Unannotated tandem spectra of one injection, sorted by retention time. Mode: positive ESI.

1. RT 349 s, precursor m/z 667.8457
120.0788  6
147.0745  5
209.0907  4
229.1534  7
244.1284  51
245.1296  9
268.1630  6
278.1484  8
296.1613  6
341.1805  100
342.1836  18
391.2316  6
395.2302  5
419.2272  5
488.2538  4
526.2676  7
599.3174  9
617.3304  5

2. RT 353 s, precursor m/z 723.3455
212.1021  21
229.1537  100
230.1571  12
280.2014  14
289.1017  17
343.1966  8
360.1390  16
379.1960  13
428.2122  7
439.2902  46
440.2498  37
440.2902  15
441.2506  9
534.2198  20
535.2203  6
561.3386  6
589.3337  7
647.3032  8

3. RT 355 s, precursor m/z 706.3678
183.1482  6
213.0864  6
230.1122  100
231.1161  9
312.1548  9
337.2220  21
365.2172  23
366.2200  5
383.2274  24
384.2307  5
399.2033  5
411.2229  43
412.2250  9
574.2855  12
594.3231  18
595.3260  6
609.3384  17
610.3433  6

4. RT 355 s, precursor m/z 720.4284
167.0791  9
183.1483  18
211.1425  16
212.1016  20
229.1532  84
230.1106  14
230.1557  10
280.2007  38
289.1023  19
308.1956  15
342.2372  17
351.2002  9
360.1380  15
379.1961  36
439.2911  100
440.2487  13
440.2921  28
534.2180  24

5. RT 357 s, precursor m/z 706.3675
213.0852  7
229.1535  6
230.1124  100
231.1147  9
312.1553  11
337.2216  22
338.2255  5
365.2180  25
366.2168  5
383.2271  28
384.2300  5
399.2013  5
411.2227  40
412.2274  10
574.2856  12
594.3260  18
595.3259  7
609.3409  15

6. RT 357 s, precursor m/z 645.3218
147.0745  3
155.0823  3
183.1484  7
215.1376  5
229.1526  10
230.1566  3
244.1277  5
245.1142  4
348.1504  4
349.1458  10
389.1797  10
417.1723  10
435.1850  8
462.2313  14
463.2321  3
532.2383  48
533.2459  9
645.3220  100

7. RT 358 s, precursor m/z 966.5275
197.1267  4
229.1544  8
230.1126  4
244.1286  5
245.1169  4
263.1374  11
264.1398  4
326.2076  4
344.1786  5
360.1902  100
361.1916  23
362.1971  4
381.2126  3
409.2073  16
480.2811  6
508.2741  21
509.2768  5
607.3439  7

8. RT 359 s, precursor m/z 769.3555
183.1476  3
211.1453  5
212.1031  6
215.1395  4
229.1535  24
230.1125  9
230.1577  3
244.1272  9
245.1183  4
263.1403  5
344.1811  3
440.2500  4
509.2386  4
534.2197  4
626.2882  5
672.3007  11
673.3008  5
769.3537  100

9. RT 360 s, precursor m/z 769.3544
183.1509  3
211.1387  4
212.1030  4
215.1373  3
229.1528  18
230.1121  5
233.1303  4
244.1291  8
245.1136  6
263.1366  3
344.1783  3
440.2360  2
509.2398  4
534.2106  3
626.2903  4
672.2975  14
673.2949  4
769.3524  100

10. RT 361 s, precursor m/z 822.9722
197.1267  3
215.1413  4
226.1535  4
229.1535  7
230.1130  3
244.1288  4
245.1126  3
254.1499  5
263.1386  13
264.1433  3
308.1927  3
344.1795  3
360.1903  100
361.1938  19
362.1945  2
383.2331  3
459.2584  5
638.3517  4

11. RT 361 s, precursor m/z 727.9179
147.0753  8
169.1328  12
197.1239  6
215.1390  9
227.1019  8
229.1538  22
230.1113  7
244.1281  100
245.1235  13
338.1338  7
344.1812  7
383.2307  8
409.2058  10
437.2034  17
440.2488  14
550.2913  11
583.3210  6
662.4231  6

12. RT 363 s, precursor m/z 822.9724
166.0832  2
215.1371  4
217.1137  2
226.1537  6
229.1537  6
230.1131  4
244.1270  2
245.1123  4
254.1498  4
263.1378  15
344.1804  4
360.1906  100
361.1932  22
362.1983  3
431.1899  3
459.2609  3
537.2966  2
638.3483  4

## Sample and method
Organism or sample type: Cutibacterium acnes and Staphylococcus aureus
Mass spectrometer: maXis
Material: culture supernatant XAD16 extract
Method: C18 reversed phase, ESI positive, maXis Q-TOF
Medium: BHI liquid medium
Treatment: coculture
Strain: KPA171202 and JE2
Setting: anaerobic culture
Study: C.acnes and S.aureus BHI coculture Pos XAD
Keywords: S. aureus, C. acnes, Coculture, skin microorganism
